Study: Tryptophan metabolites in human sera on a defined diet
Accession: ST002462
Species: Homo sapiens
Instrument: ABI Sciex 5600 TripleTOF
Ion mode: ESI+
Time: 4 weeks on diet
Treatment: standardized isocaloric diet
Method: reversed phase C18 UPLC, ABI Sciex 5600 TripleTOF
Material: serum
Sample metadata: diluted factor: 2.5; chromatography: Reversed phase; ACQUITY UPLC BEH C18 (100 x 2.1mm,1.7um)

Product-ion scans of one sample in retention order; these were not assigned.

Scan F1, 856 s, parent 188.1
60.9 | 5; 67.0 | 4; 93.0 | 56; 106.0 | 21; 188.0 | 100

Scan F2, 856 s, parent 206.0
91.0 | 100

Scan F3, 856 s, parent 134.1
51.0 | 35; 57.9 | 82; 64.9 | 100; 77.0 | 15; 106.0 | 77

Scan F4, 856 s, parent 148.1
65.0 | 25; 77.0 | 9; 91.0 | 20; 102.9 | 42; 148.0 | 100

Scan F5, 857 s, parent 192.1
192.0 | 100

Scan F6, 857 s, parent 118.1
55.9 | 17; 56.9 | 13; 58.0 | 100; 59.9 | 13; 72.0 | 19; 76.9 | 53; 118.0 | 62

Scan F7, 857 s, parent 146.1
59.9 | 100; 100.9 | 52; 101.9 | 52; 146.0 | 62

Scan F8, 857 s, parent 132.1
56.0 | 12; 59.9 | 27; 62.9 | 100

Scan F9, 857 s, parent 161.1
57.9 | 21; 76.8 | 16; 77.0 | 24; 105.0 | 9; 105.0 | 38; 146.0 | 100; 161.0 | 58

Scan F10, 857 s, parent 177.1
65.0 | 46; 77.0 | 100; 79.0 | 51

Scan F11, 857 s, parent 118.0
57.9 | 5; 58.0 | 100; 58.0 | 15; 59.0 | 21; 59.9 | 80; 61.9 | 16; 72.9 | 26; 76.9 | 88; 99.8 | 27; 100.1 | 27; 118.0 | 33; 118.0 | 15

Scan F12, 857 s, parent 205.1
65.0 | 100; 91.0 | 18; 149.0 | 70; 189.0 | 26
